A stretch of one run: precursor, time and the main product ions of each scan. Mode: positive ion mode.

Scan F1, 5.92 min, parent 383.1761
M/Z | 91.052 | 97.026 | 109.102 | 131.001 | 147.031 | 156.038 | 158.996 | 177.009 | 217.033 | 221.117 | 228.056 | 237.065 | 245.035 | 259.060 | 261.035 | 293.054 | 302.145 | 367.195
Int. | 17 | 17 | 19 | 37 | 19 | 57 | 36 | 22 | 22 | 68 | 66 | 46 | 19 | 18 | 19 | 33 | 100 | 27

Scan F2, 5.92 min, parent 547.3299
M/Z | 97.031 | 101.025 | 104.044 | 120.087 | 129.058 | 135.077 | 136.004 | 147.124 | 171.114 | 184.074 | 298.928 | 307.231 | 310.126 | 319.177 | 325.167 | 355.876 | 359.104 | 375.855
Int. | 18 | 19 | 18 | 20 | 18 | 19 | 20 | 18 | 19 | 100 | 24 | 19 | 18 | 19 | 18 | 21 | 18 | 18

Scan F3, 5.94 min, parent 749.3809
M/Z | 197.086 | 267.120 | 277.885 | 281.102 | 293.123 | 319.220 | 368.282 | 389.795 | 399.262 | 433.157 | 463.257 | 487.308 | 527.371 | 543.242 | 545.973 | 733.221 | 744.918 | 749.371
Int. | 8 | 9 | 8 | 8 | 9 | 8 | 9 | 8 | 8 | 10 | 9 | 8 | 9 | 9 | 10 | 7 | 8 | 100

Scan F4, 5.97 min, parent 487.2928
M/Z | 129.067 | 186.057 | 203.054 | 209.138 | 249.105 | 258.862 | 261.020 | 269.150 | 306.231 | 308.894 | 318.211 | 320.958 | 337.195 | 380.189 | 411.148 | 446.202 | 469.359 | 487.288
Int. | 8 | 8 | 8 | 11 | 9 | 8 | 9 | 11 | 10 | 9 | 9 | 10 | 8 | 9 | 8 | 8 | 10 | 100

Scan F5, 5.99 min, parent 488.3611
M/Z | 104.106 | 113.062 | 132.104 | 175.073 | 175.115 | 179.098 | 218.965 | 219.212 | 225.166 | 234.132 | 252.151 | 259.104 | 286.062 | 316.906 | 319.156 | 379.906 | 388.166 | 488.355
Int. | 55 | 9 | 19 | 7 | 7 | 7 | 8 | 8 | 7 | 8 | 8 | 9 | 7 | 8 | 8 | 9 | 7 | 100

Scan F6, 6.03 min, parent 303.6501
M/Z | 91.052 | 104.105 | 107.087 | 112.991 | 124.999 | 139.030 | 147.114 | 157.098 | 162.948 | 166.061 | 181.028 | 184.075 | 212.236 | 224.104 | 237.082 | 240.100 | 242.203 | 273.015
Int. | 38 | 37 | 24 | 37 | 35 | 27 | 24 | 26 | 27 | 34 | 35 | 100 | 77 | 36 | 25 | 100 | 25 | 25

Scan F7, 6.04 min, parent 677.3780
M/Z | 95.047 | 107.968 | 131.074 | 199.114 | 252.143 | 315.212 | 339.139 | 354.238 | 361.239 | 407.263 | 423.147 | 451.130 | 459.419 | 463.240 | 531.243 | 572.472 | 584.174 | 623.750
Int. | 71 | 61 | 58 | 63 | 60 | 69 | 64 | 55 | 63 | 61 | 58 | 60 | 78 | 69 | 100 | 61 | 55 | 74

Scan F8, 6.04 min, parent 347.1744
M/Z | 123.114 | 145.110 | 147.030 | 156.035 | 162.134 | 174.145 | 175.042 | 191.103 | 192.047 | 219.180 | 222.968 | 244.171 | 293.047 | 311.077 | 327.066 | 331.222 | 331.253 | 331.280
Int. | 43 | 49 | 54 | 43 | 43 | 48 | 43 | 42 | 53 | 42 | 75 | 47 | 45 | 41 | 41 | 44 | 100 | 49

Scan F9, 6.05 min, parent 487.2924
M/Z | 104.107 | 112.080 | 121.100 | 132.101 | 161.137 | 180.112 | 245.126 | 274.037 | 305.135 | 319.185 | 332.825 | 352.857 | 410.168 | 427.115 | 430.829 | 439.251 | 485.286 | 487.290
Int. | 11 | 11 | 12 | 12 | 11 | 11 | 16 | 12 | 11 | 12 | 11 | 12 | 12 | 11 | 12 | 11 | 13 | 100

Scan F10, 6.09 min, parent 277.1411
M/Z | 94.985 | 97.031 | 99.988 | 105.021 | 110.975 | 117.022 | 119.019 | 119.082 | 127.036 | 131.002 | 141.031 | 147.030 | 149.009 | 156.035 | 170.997 | 193.091 | 212.945 | 227.023
Int. | 24 | 26 | 42 | 21 | 20 | 19 | 21 | 18 | 31 | 100 | 20 | 50 | 47 | 81 | 20 | 20 | 21 | 20

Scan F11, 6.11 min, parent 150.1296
M/Z | 91.066 | 94.064 | 95.086 | 103.054 | 107.072 | 118.079 | 120.081 | 121.084 | 132.081 | 134.097 | 135.105 | 136.107 | 150.130
Int. | 2 | 2 | 2 | 3 | 3 | 2 | 18 | 4 | 2 | 43 | 100 | 12 | 12

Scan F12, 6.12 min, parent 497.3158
M/Z | 98.979 | 123.046 | 124.998 | 125.059 | 163.147 | 166.064 | 175.142 | 181.126 | 184.074 | 185.076 | 185.131 | 186.077 | 223.075 | 237.080 | 241.083 | 304.156 | 366.882 | 457.136
Int. | 7 | 8 | 11 | 8 | 8 | 7 | 7 | 7 | 100 | 24 | 7 | 7 | 7 | 8 | 7 | 7 | 7 | 7

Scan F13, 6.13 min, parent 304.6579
M/Z | 104.105 | 105.070 | 112.986 | 118.921 | 124.999 | 136.928 | 158.042 | 162.949 | 166.066 | 181.027 | 184.072 | 198.975 | 214.964 | 222.077 | 224.103 | 228.976 | 240.101 | 275.138
Int. | 42 | 26 | 26 | 28 | 75 | 20 | 18 | 29 | 19 | 47 | 57 | 23 | 19 | 22 | 20 | 29 | 100 | 23

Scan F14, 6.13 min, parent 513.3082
M/Z | 104.106 | 106.086 | 123.081 | 135.121 | 149.132 | 156.032 | 209.075 | 261.227 | 296.914 | 301.040 | 317.804 | 319.207 | 334.810 | 334.996 | 338.879 | 439.134 | 457.216 | 513.304
Int. | 11 | 5 | 6 | 8 | 6 | 8 | 5 | 5 | 5 | 6 | 5 | 5 | 5 | 7 | 5 | 5 | 5 | 100

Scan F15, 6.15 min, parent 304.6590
M/Z | 125.000 | 149.066 | 158.040 | 166.060 | 167.043 | 170.043 | 184.074 | 185.136 | 212.064 | 231.015 | 233.909 | 240.100 | 241.101 | 246.049 | 265.100 | 266.112 | 277.132 | 279.130
Int. | 16 | 17 | 18 | 20 | 17 | 16 | 100 | 18 | 16 | 16 | 17 | 72 | 39 | 19 | 16 | 16 | 17 | 19

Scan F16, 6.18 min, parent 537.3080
M/Z | 104.110 | 105.113 | 125.979 | 240.876 | 252.140 | 277.172 | 290.187 | 301.233 | 308.852 | 313.113 | 326.145 | 343.175 | 354.856 | 369.188 | 377.722 | 401.118 | 535.282 | 537.304
Int. | 17 | 11 | 11 | 10 | 11 | 10 | 12 | 10 | 11 | 13 | 12 | 10 | 11 | 10 | 14 | 10 | 10 | 100

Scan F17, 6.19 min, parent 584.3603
M/Z | 151.078 | 184.070 | 195.101 | 196.101 | 197.080 | 215.019 | 218.938 | 305.021 | 327.124 | 366.188 | 367.202 | 388.276 | 413.172 | 419.409 | 428.173 | 481.254 | 525.281 | 526.287
Int. | 11 | 12 | 13 | 14 | 12 | 11 | 14 | 12 | 11 | 13 | 14 | 13 | 11 | 11 | 13 | 30 | 100 | 15

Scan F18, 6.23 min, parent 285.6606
M/Z | 104.106 | 112.118 | 112.990 | 125.002 | 149.032 | 152.950 | 159.047 | 163.018 | 180.962 | 181.024 | 184.074 | 186.903 | 188.025 | 203.019 | 240.035 | 241.185 | 243.129 | 259.906
Int. | 88 | 36 | 38 | 85 | 38 | 40 | 43 | 35 | 91 | 62 | 100 | 45 | 35 | 55 | 36 | 36 | 37 | 38

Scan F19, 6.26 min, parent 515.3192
M/Z | 104.105 | 105.109 | 150.133 | 175.118 | 197.083 | 211.101 | 315.131 | 357.162 | 376.895 | 380.163 | 402.072 | 411.310 | 452.209 | 459.251 | 485.788 | 495.276 | 513.303 | 515.315
Int. | 36 | 9 | 9 | 7 | 7 | 7 | 8 | 7 | 7 | 8 | 7 | 7 | 7 | 100 | 17 | 7 | 8 | 7

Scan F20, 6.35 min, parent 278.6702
M/Z | 104.105 | 119.928 | 121.018 | 121.102 | 130.999 | 136.930 | 154.941 | 167.050 | 172.954 | 176.960 | 184.071 | 192.955 | 193.960 | 208.010 | 210.969 | 228.979 | 240.035 | 258.042
Int. | 95 | 25 | 27 | 24 | 26 | 100 | 71 | 31 | 26 | 24 | 76 | 62 | 29 | 53 | 58 | 39 | 49 | 27

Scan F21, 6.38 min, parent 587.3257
M/Z | 104.105 | 109.102 | 175.146 | 195.112 | 205.958 | 247.966 | 253.107 | 259.078 | 300.094 | 305.180 | 323.218 | 331.282 | 364.962 | 381.198 | 404.920 | 405.305 | 425.262 | 445.264
Int. | 56 | 66 | 71 | 57 | 55 | 56 | 54 | 55 | 57 | 72 | 100 | 72 | 59 | 66 | 64 | 79 | 54 | 56

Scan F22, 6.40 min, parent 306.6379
M/Z | 118.922 | 121.105 | 136.933 | 140.035 | 151.110 | 154.943 | 162.951 | 172.949 | 179.038 | 180.958 | 184.070 | 192.959 | 195.971 | 210.966 | 213.983 | 228.981 | 229.974 | 240.102
Int. | 24 | 26 | 100 | 25 | 24 | 58 | 23 | 25 | 27 | 47 | 57 | 65 | 44 | 60 | 24 | 22 | 32 | 24

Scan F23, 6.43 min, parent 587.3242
M/Z | 104.103 | 132.099 | 184.072 | 191.144 | 241.092 | 249.183 | 250.905 | 254.150 | 269.130 | 389.307 | 394.888 | 400.381 | 417.256 | 421.282 | 435.231 | 479.891 | 529.782 | 587.317
Int. | 7 | 7 | 12 | 7 | 9 | 8 | 7 | 8 | 9 | 10 | 8 | 9 | 8 | 7 | 8 | 9 | 7 | 100

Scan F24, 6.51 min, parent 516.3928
M/Z | 104.108 | 122.061 | 132.107 | 184.067 | 205.091 | 220.045 | 261.078 | 270.136 | 324.149 | 329.174 | 367.274 | 387.229 | 405.265 | 424.801 | 457.130 | 459.228 | 514.299 | 516.389
Int. | 73 | 18 | 16 | 12 | 16 | 16 | 15 | 14 | 16 | 14 | 12 | 13 | 13 | 12 | 13 | 16 | 18 | 100

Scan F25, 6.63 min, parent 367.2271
M/Z | 88.032 | 111.119 | 121.104 | 122.092 | 123.116 | 133.087 | 145.101 | 147.117 | 156.172 | 171.122 | 186.139 | 203.168 | 264.175 | 280.206 | 293.134 | 306.915 | 307.145 | 326.210
Int. | 73 | 59 | 62 | 59 | 61 | 100 | 69 | 64 | 60 | 59 | 69 | 68 | 59 | 59 | 79 | 59 | 63 | 59

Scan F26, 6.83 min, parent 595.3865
M/Z | 90.975 | 161.092 | 185.103 | 187.110 | 249.159 | 292.983 | 305.232 | 347.253 | 349.244 | 372.149 | 405.306 | 423.200 | 424.343 | 470.231 | 485.070 | 508.889 | 592.418 | 593.327
Int. | 77 | 69 | 79 | 72 | 72 | 80 | 77 | 84 | 76 | 72 | 69 | 79 | 87 | 70 | 73 | 72 | 100 | 70

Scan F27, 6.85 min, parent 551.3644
M/Z | 107.966 | 184.074 | 185.082 | 203.107 | 222.077 | 228.968 | 323.108 | 328.287 | 343.307 | 349.233 | 371.156 | 377.261 | 381.199 | 463.167 | 467.266 | 493.279 | 503.150 | 549.375
Int. | 15 | 100 | 25 | 13 | 14 | 14 | 14 | 17 | 13 | 18 | 15 | 15 | 15 | 15 | 13 | 14 | 17 | 15

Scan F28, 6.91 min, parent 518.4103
M/Z | 104.107 | 107.963 | 132.102 | 141.059 | 196.061 | 247.211 | 269.123 | 273.141 | 287.143 | 289.140 | 311.112 | 343.156 | 349.271 | 368.916 | 383.187 | 448.027 | 482.312 | 499.335
Int. | 100 | 23 | 37 | 27 | 19 | 20 | 20 | 23 | 19 | 25 | 24 | 21 | 23 | 23 | 19 | 19 | 27 | 20

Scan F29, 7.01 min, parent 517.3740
M/Z | 104.103 | 149.100 | 193.207 | 207.140 | 209.150 | 241.067 | 244.034 | 269.094 | 313.152 | 347.253 | 384.049 | 384.146 | 394.019 | 406.220 | 431.274 | 459.242 | 472.893 | 517.372
Int. | 16 | 14 | 16 | 14 | 16 | 15 | 14 | 13 | 13 | 14 | 15 | 14 | 14 | 13 | 19 | 14 | 15 | 100

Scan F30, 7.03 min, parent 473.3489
M/Z | 104.103 | 107.964 | 137.061 | 211.129 | 227.034 | 228.896 | 258.106 | 302.866 | 332.843 | 342.821 | 352.861 | 372.258 | 392.886 | 393.239 | 393.427 | 412.239 | 433.357 | 473.344
Int. | 7 | 8 | 12 | 9 | 8 | 8 | 9 | 8 | 8 | 8 | 8 | 8 | 8 | 9 | 11 | 9 | 9 | 100

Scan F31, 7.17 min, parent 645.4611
M/Z | 104.106 | 105.108 | 107.966 | 119.085 | 132.101 | 149.091 | 184.070 | 266.129 | 266.216 | 311.109 | 368.278 | 376.331 | 389.140 | 401.237 | 454.968 | 495.333 | 518.905 | 533.141
Int. | 100 | 40 | 35 | 45 | 67 | 40 | 32 | 39 | 38 | 35 | 33 | 35 | 34 | 36 | 39 | 43 | 41 | 33

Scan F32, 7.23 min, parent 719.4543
M/Z | 107.958 | 164.082 | 184.072 | 213.123 | 215.101 | 239.085 | 245.115 | 265.088 | 354.212 | 371.185 | 371.220 | 372.135 | 372.180 | 373.191 | 474.045 | 475.290 | 496.934 | 510.292
Int. | 18 | 19 | 24 | 24 | 18 | 21 | 87 | 19 | 21 | 100 | 85 | 19 | 23 | 55 | 21 | 23 | 20 | 21

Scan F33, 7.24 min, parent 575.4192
M/Z | 107.966 | 158.969 | 176.152 | 220.930 | 245.235 | 247.174 | 338.212 | 353.205 | 353.231 | 364.271 | 389.314 | 393.336 | 417.284 | 425.853 | 447.236 | 455.205 | 573.440 | 575.414
Int. | 17 | 15 | 16 | 17 | 16 | 16 | 18 | 24 | 16 | 16 | 18 | 25 | 20 | 16 | 16 | 16 | 17 | 100

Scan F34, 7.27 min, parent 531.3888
M/Z | 221.078 | 225.073 | 240.934 | 256.902 | 260.930 | 274.053 | 312.106 | 329.214 | 335.221 | 361.269 | 382.829 | 393.233 | 405.939 | 410.317 | 415.193 | 464.517 | 474.322 | 531.386
Int. | 9 | 8 | 8 | 8 | 9 | 7 | 7 | 7 | 8 | 7 | 7 | 7 | 10 | 7 | 9 | 9 | 8 | 100

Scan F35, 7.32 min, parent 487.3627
M/Z | 188.916 | 215.059 | 215.129 | 314.180 | 327.162 | 357.018 | 365.149 | 367.199 | 367.243 | 368.201 | 403.284 | 404.284 | 418.264 | 432.167 | 437.213 | 445.274 | 445.323 | 487.360
Int. | 19 | 19 | 21 | 17 | 19 | 17 | 17 | 82 | 17 | 24 | 17 | 19 | 17 | 21 | 18 | 20 | 18 | 100

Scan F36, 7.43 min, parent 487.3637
M/Z | 104.109 | 107.082 | 111.119 | 133.084 | 156.059 | 191.099 | 291.119 | 296.934 | 319.106 | 328.186 | 334.125 | 357.244 | 427.247 | 430.700 | 445.258 | 471.310 | 485.228 | 487.361
Int. | 11 | 11 | 13 | 10 | 13 | 11 | 13 | 10 | 10 | 12 | 11 | 9 | 19 | 10 | 10 | 11 | 10 | 100

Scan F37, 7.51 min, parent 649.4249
M/Z | 199.155 | 225.163 | 235.134 | 279.160 | 288.926 | 316.120 | 343.181 | 347.196 | 348.198 | 349.202 | 353.208 | 422.888 | 431.241 | 451.230 | 561.298 | 575.310 | 587.433 | 593.315
Int. | 4 | 4 | 4 | 4 | 5 | 4 | 5 | 100 | 37 | 8 | 4 | 5 | 4 | 4 | 5 | 4 | 5 | 7

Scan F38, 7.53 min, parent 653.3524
M/Z | 223.147 | 354.185 | 437.958 | 531.326 | 549.325 | 557.313 | 560.681 | 561.291 | 573.338 | 575.310 | 576.313 | 591.335 | 593.318 | 594.330 | 609.355 | 610.352 | 635.335 | 653.343
Int. | 11 | 9 | 8 | 13 | 16 | 19 | 9 | 18 | 9 | 16 | 13 | 15 | 23 | 9 | 12 | 11 | 40 | 100

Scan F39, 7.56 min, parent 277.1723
M/Z | 119.085 | 121.062 | 133.102 | 143.085 | 157.101 | 158.105 | 167.085 | 168.090 | 169.097 | 170.108 | 171.114 | 183.116 | 184.125 | 193.106 | 198.139 | 225.160 | 232.123 | 237.131
Int. | 34 | 31 | 33 | 36 | 57 | 38 | 35 | 34 | 39 | 33 | 33 | 100 | 30 | 35 | 43 | 36 | 39 | 31

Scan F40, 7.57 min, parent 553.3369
M/Z | 105.070 | 119.085 | 121.098 | 131.085 | 143.084 | 158.109 | 183.115 | 196.121 | 201.090 | 207.117 | 209.126 | 211.147 | 212.153 | 225.161 | 229.085 | 235.148 | 237.164 | 249.167
Int. | 47 | 59 | 45 | 68 | 63 | 48 | 59 | 52 | 60 | 75 | 46 | 100 | 48 | 62 | 47 | 45 | 50 | 46

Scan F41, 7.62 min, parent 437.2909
M/Z | 147.042 | 151.075 | 175.105 | 176.096 | 184.076 | 205.117 | 221.117 | 239.122 | 274.934 | 325.122 | 345.272 | 349.200 | 381.187 | 386.283 | 403.279 | 404.279 | 405.306 | 419.287
Int. | 11 | 11 | 11 | 9 | 13 | 12 | 13 | 14 | 10 | 11 | 9 | 24 | 10 | 11 | 100 | 40 | 10 | 19

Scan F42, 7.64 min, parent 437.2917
M/Z | 97.064 | 105.067 | 257.071 | 266.284 | 270.120 | 275.161 | 285.295 | 296.831 | 329.171 | 340.184 | 344.843 | 347.190 | 349.199 | 351.165 | 389.292 | 403.278 | 404.282 | 405.289
Int. | 14 | 13 | 14 | 12 | 19 | 13 | 17 | 15 | 12 | 15 | 13 | 12 | 26 | 15 | 12 | 100 | 30 | 14

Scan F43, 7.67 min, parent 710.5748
M/Z | 182.126 | 202.070 | 249.077 | 333.272 | 355.225 | 356.226 | 359.070 | 361.200 | 368.254 | 378.333 | 378.393 | 379.228 | 379.334 | 380.228 | 392.873 | 401.252 | 403.672 | 421.902
Int. | 11 | 16 | 12 | 11 | 100 | 24 | 11 | 10 | 11 | 99 | 11 | 32 | 29 | 17 | 11 | 13 | 11 | 14

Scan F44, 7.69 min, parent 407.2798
M/Z | 104.107 | 111.077 | 119.084 | 135.114 | 192.155 | 224.909 | 245.157 | 281.183 | 282.171 | 282.876 | 290.207 | 294.146 | 295.150 | 335.184 | 349.273 | 351.187 | 398.832 | 407.276
Int. | 15 | 13 | 22 | 21 | 20 | 29 | 12 | 20 | 29 | 17 | 14 | 15 | 22 | 17 | 12 | 13 | 17 | 100

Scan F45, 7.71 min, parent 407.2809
M/Z | 97.097 | 109.100 | 121.102 | 132.985 | 154.074 | 160.988 | 167.100 | 169.048 | 196.103 | 197.035 | 207.131 | 219.165 | 248.051 | 261.116 | 281.173 | 285.732 | 295.151 | 365.175
Int. | 42 | 43 | 39 | 39 | 39 | 54 | 41 | 44 | 37 | 39 | 39 | 36 | 45 | 45 | 100 | 49 | 70 | 47

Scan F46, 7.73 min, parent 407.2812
M/Z | 111.081 | 121.095 | 123.043 | 127.112 | 139.073 | 142.937 | 149.023 | 186.139 | 193.193 | 237.190 | 281.171 | 285.087 | 293.184 | 295.151 | 296.145 | 311.207 | 393.197 | 407.276
Int. | 10 | 9 | 10 | 9 | 9 | 8 | 9 | 9 | 10 | 12 | 16 | 11 | 8 | 18 | 12 | 9 | 11 | 100

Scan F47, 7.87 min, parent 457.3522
M/Z | 175.015 | 184.078 | 219.127 | 284.093 | 285.127 | 287.150 | 315.134 | 331.076 | 331.149 | 343.193 | 345.179 | 348.188 | 349.214 | 369.237 | 371.178 | 383.171 | 403.349 | 457.346
Int. | 13 | 14 | 9 | 10 | 17 | 9 | 11 | 11 | 9 | 47 | 14 | 9 | 10 | 12 | 13 | 11 | 12 | 100

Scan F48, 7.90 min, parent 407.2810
M/Z | 121.102 | 127.111 | 135.117 | 143.089 | 165.051 | 165.082 | 171.120 | 193.086 | 203.179 | 234.110 | 281.172 | 282.180 | 295.146 | 297.166 | 315.267 | 320.156 | 327.204 | 347.290
Int. | 13 | 17 | 10 | 10 | 10 | 10 | 12 | 20 | 10 | 10 | 100 | 17 | 17 | 13 | 11 | 10 | 11 | 10

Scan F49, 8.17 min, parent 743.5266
M/Z | 129.989 | 184.079 | 190.168 | 204.053 | 248.120 | 255.186 | 323.187 | 351.129 | 381.277 | 383.254 | 384.261 | 402.311 | 427.255 | 428.877 | 489.231 | 533.380 | 569.828 | 615.315
Int. | 10 | 12 | 10 | 13 | 12 | 13 | 11 | 11 | 10 | 100 | 44 | 10 | 10 | 11 | 11 | 10 | 10 | 11

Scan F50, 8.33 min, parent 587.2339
M/Z | 155.107 | 158.972 | 240.932 | 316.904 | 363.293 | 373.234 | 385.869 | 433.188 | 512.217 | 512.231 | 516.330 | 519.260 | 527.205 | 528.220 | 543.245 | 584.406 | 585.388 | 587.229
Int. | 10 | 7 | 8 | 10 | 9 | 8 | 11 | 8 | 10 | 10 | 11 | 8 | 8 | 9 | 10 | 7 | 11 | 100

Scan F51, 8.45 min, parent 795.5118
M/Z | 105.049 | 109.104 | 147.112 | 169.098 | 184.074 | 201.165 | 243.207 | 267.211 | 283.211 | 285.228 | 331.227 | 359.261 | 390.936 | 419.234 | 476.309 | 779.715 | 780.551 | 781.592
Int. | 8 | 9 | 9 | 8 | 100 | 8 | 9 | 22 | 11 | 8 | 8 | 14 | 8 | 8 | 9 | 9 | 10 | 9

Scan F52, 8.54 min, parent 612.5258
M/Z | 144.101 | 177.165 | 250.156 | 256.947 | 262.915 | 266.074 | 276.259 | 297.210 | 298.204 | 303.275 | 317.098 | 336.944 | 381.285 | 487.358 | 551.260 | 609.248 | 610.505 | 612.520
Int. | 12 | 19 | 9 | 9 | 9 | 9 | 10 | 38 | 15 | 11 | 9 | 10 | 9 | 10 | 9 | 9 | 18 | 100

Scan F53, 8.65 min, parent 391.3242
M/Z | 95.086 | 97.099 | 109.064 | 110.102 | 123.079 | 123.119 | 145.106 | 161.097 | 166.132 | 179.142 | 180.151 | 185.101 | 193.158 | 195.096 | 205.152 | 277.106 | 307.221 | 335.178
Int. | 15 | 13 | 11 | 12 | 14 | 13 | 14 | 11 | 15 | 100 | 15 | 13 | 11 | 12 | 12 | 11 | 12 | 12

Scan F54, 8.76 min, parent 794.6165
M/Z | 104.109 | 184.072 | 185.084 | 200.952 | 226.951 | 362.932 | 386.240 | 392.909 | 418.924 | 434.890 | 437.863 | 438.341 | 454.865 | 552.381 | 612.779 | 779.515 | 792.593 | 794.609
Int. | 12 | 100 | 13 | 13 | 14 | 13 | 14 | 12 | 16 | 16 | 16 | 16 | 13 | 13 | 16 | 12 | 17 | 20

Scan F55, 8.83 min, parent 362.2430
M/Z | 149.020 | 158.958 | 185.119 | 235.128 | 242.051 | 293.096 | 347.186 | 362.244
Int. | 11 | 15 | 13 | 11 | 10 | 16 | 5 | 100

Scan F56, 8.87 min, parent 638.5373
M/Z | 158.969 | 171.072 | 226.952 | 253.145 | 265.963 | 295.194 | 298.913 | 309.104 | 353.208 | 370.761 | 381.296 | 419.266 | 433.335 | 479.263 | 492.851 | 634.848 | 636.493 | 638.539
Int. | 21 | 20 | 29 | 18 | 23 | 18 | 15 | 16 | 23 | 15 | 15 | 17 | 16 | 17 | 17 | 23 | 22 | 100

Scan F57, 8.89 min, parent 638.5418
M/Z | 110.104 | 151.146 | 158.963 | 193.158 | 207.094 | 211.097 | 226.950 | 249.256 | 285.332 | 295.192 | 296.191 | 297.202 | 313.084 | 319.156 | 335.199 | 351.247 | 393.312 | 638.536
Int. | 14 | 13 | 21 | 15 | 13 | 19 | 20 | 14 | 14 | 14 | 15 | 17 | 14 | 14 | 17 | 15 | 14 | 100

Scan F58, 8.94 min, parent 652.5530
M/Z | 107.085 | 111.115 | 123.112 | 163.152 | 165.164 | 165.182 | 188.154 | 200.957 | 243.944 | 246.946 | 265.188 | 309.215 | 321.197 | 339.146 | 351.308 | 396.303 | 650.316 | 652.548
Int. | 14 | 14 | 11 | 18 | 23 | 13 | 14 | 12 | 12 | 13 | 15 | 22 | 13 | 14 | 13 | 20 | 14 | 100

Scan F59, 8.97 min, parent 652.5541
M/Z | 131.032 | 165.160 | 201.047 | 203.005 | 207.175 | 221.943 | 226.949 | 243.943 | 257.272 | 267.269 | 303.292 | 309.199 | 329.171 | 396.311 | 441.317 | 512.487 | 587.371 | 652.549
Int. | 15 | 16 | 18 | 15 | 34 | 18 | 15 | 18 | 14 | 16 | 14 | 26 | 15 | 17 | 17 | 15 | 18 | 100

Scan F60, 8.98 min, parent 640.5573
M/Z | 97.068 | 105.072 | 123.037 | 144.098 | 150.132 | 151.145 | 158.956 | 161.023 | 171.062 | 178.170 | 195.176 | 226.949 | 267.272 | 295.184 | 297.202 | 298.203 | 466.268 | 638.535
Int. | 21 | 20 | 23 | 24 | 20 | 24 | 21 | 31 | 26 | 26 | 22 | 35 | 41 | 25 | 100 | 49 | 23 | 51

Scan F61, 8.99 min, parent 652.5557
M/Z | 109.100 | 127.145 | 165.160 | 207.179 | 213.120 | 221.040 | 225.192 | 269.862 | 283.194 | 292.915 | 309.203 | 310.200 | 310.841 | 310.932 | 368.282 | 397.177 | 397.308 | 652.550
Int. | 29 | 15 | 23 | 35 | 15 | 13 | 13 | 13 | 16 | 15 | 17 | 13 | 13 | 15 | 14 | 14 | 13 | 100

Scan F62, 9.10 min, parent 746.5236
M/Z | 189.086 | 200.950 | 215.203 | 226.951 | 294.888 | 317.204 | 336.923 | 337.934 | 347.294 | 386.236 | 404.913 | 417.085 | 469.213 | 494.315 | 609.346 | 614.860 | 739.800 | 744.582
Int. | 49 | 100 | 89 | 54 | 61 | 55 | 67 | 58 | 55 | 52 | 54 | 52 | 59 | 59 | 58 | 60 | 53 | 84

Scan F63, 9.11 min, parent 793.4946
M/Z | 131.119 | 147.112 | 158.959 | 184.072 | 218.126 | 227.955 | 243.950 | 284.909 | 313.930 | 320.849 | 327.905 | 389.120 | 420.870 | 467.262 | 487.032 | 488.918 | 517.274 | 793.493
Int. | 12 | 11 | 12 | 100 | 15 | 12 | 11 | 10 | 10 | 12 | 14 | 11 | 12 | 12 | 13 | 10 | 14 | 46

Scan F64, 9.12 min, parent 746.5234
M/Z | 135.013 | 158.967 | 200.953 | 216.919 | 230.930 | 261.140 | 310.239 | 336.927 | 385.239 | 389.847 | 404.841 | 404.910 | 406.818 | 430.845 | 482.279 | 545.857 | 645.443 | 746.516
Int. | 14 | 12 | 20 | 9 | 13 | 11 | 11 | 25 | 11 | 13 | 10 | 13 | 10 | 10 | 10 | 9 | 9 | 100

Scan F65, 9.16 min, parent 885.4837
M/Z | 200.946 | 226.953 | 242.919 | 325.151 | 331.226 | 336.926 | 472.902 | 505.336 | 516.266 | 618.568 | 685.770 | 780.684 | 816.632 | 817.486 | 818.488 | 818.585 | 819.476 | 839.464
Int. | 12 | 10 | 11 | 13 | 12 | 10 | 12 | 11 | 13 | 15 | 13 | 11 | 12 | 100 | 45 | 11 | 26 | 13

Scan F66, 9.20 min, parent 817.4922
M/Z | 172.110 | 200.951 | 219.098 | 234.900 | 265.960 | 270.981 | 294.946 | 308.084 | 336.947 | 349.888 | 393.291 | 394.300 | 429.323 | 444.342 | 446.261 | 595.333 | 610.393 | 817.484
Int. | 15 | 17 | 17 | 15 | 15 | 21 | 16 | 17 | 22 | 16 | 39 | 25 | 17 | 15 | 22 | 16 | 15 | 100

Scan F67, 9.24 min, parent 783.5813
M/Z | 184.073 | 226.952 | 301.151 | 393.210 | 393.296 | 394.299 | 395.305 | 411.283 | 413.193 | 413.267 | 414.270 | 415.272 | 416.266 | 444.321 | 514.892 | 533.835 | 764.548 | 780.539
Int. | 10 | 5 | 4 | 2 | 100 | 22 | 8 | 2 | 2 | 48 | 23 | 3 | 2 | 2 | 3 | 2 | 2 | 6

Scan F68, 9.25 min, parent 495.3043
M/Z | 107.085 | 129.991 | 155.099 | 158.966 | 200.952 | 226.959 | 255.071 | 264.919 | 267.087 | 303.116 | 323.302 | 334.311 | 335.185 | 357.166 | 408.220 | 436.191 | 493.263 | 495.300
Int. | 11 | 16 | 13 | 41 | 12 | 23 | 11 | 11 | 17 | 11 | 15 | 11 | 15 | 11 | 15 | 14 | 15 | 100

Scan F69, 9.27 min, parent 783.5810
M/Z | 158.972 | 184.075 | 185.071 | 200.952 | 222.074 | 226.952 | 301.137 | 393.294 | 393.375 | 394.303 | 396.163 | 413.265 | 414.264 | 415.271 | 443.926 | 502.324 | 576.842 | 600.306
Int. | 9 | 30 | 9 | 9 | 13 | 12 | 11 | 95 | 11 | 34 | 9 | 100 | 24 | 14 | 9 | 9 | 9 | 9

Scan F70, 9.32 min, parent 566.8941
M/Z | 107.966 | 132.985 | 158.964 | 163.070 | 181.086 | 190.067 | 222.184 | 223.137 | 226.953 | 227.967 | 255.208 | 293.144 | 294.876 | 294.935 | 303.902 | 336.921 | 341.187 | 361.803
Int. | 13 | 15 | 72 | 13 | 15 | 12 | 16 | 16 | 100 | 15 | 15 | 15 | 15 | 14 | 16 | 13 | 13 | 12

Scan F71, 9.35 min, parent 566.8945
M/Z | 107.966 | 158.965 | 175.152 | 211.088 | 213.114 | 226.950 | 227.951 | 230.927 | 239.128 | 294.180 | 310.838 | 363.174 | 393.292 | 394.294 | 405.229 | 432.316 | 532.860 | 564.859
Int. | 17 | 86 | 21 | 16 | 16 | 100 | 13 | 13 | 19 | 21 | 15 | 17 | 17 | 15 | 15 | 17 | 14 | 22

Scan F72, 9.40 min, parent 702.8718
M/Z | 158.958 | 226.754 | 226.950 | 239.956 | 243.943 | 273.141 | 294.939 | 333.136 | 362.913 | 369.822 | 393.287 | 420.910 | 441.229 | 556.885 | 569.442 | 573.810 | 655.318 | 700.522
Int. | 24 | 30 | 100 | 16 | 15 | 16 | 32 | 19 | 16 | 15 | 15 | 14 | 14 | 19 | 15 | 16 | 15 | 14

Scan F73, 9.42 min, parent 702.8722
M/Z | 119.084 | 123.118 | 158.963 | 226.951 | 243.940 | 263.159 | 277.175 | 285.194 | 294.949 | 295.858 | 334.085 | 348.879 | 362.924 | 404.120 | 430.937 | 446.319 | 521.377 | 528.399
Int. | 19 | 18 | 27 | 100 | 22 | 15 | 15 | 13 | 39 | 14 | 14 | 17 | 28 | 14 | 14 | 15 | 13 | 15

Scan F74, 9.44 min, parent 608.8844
M/Z | 95.084 | 107.966 | 135.001 | 139.069 | 158.962 | 200.953 | 216.932 | 223.131 | 226.952 | 236.930 | 270.974 | 335.149 | 388.846 | 393.303 | 394.309 | 405.266 | 426.906 | 606.496
Int. | 22 | 14 | 17 | 16 | 14 | 100 | 20 | 13 | 14 | 13 | 15 | 13 | 13 | 16 | 18 | 13 | 14 | 14

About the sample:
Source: Acropora yongei
Instrument: maXis
Sample: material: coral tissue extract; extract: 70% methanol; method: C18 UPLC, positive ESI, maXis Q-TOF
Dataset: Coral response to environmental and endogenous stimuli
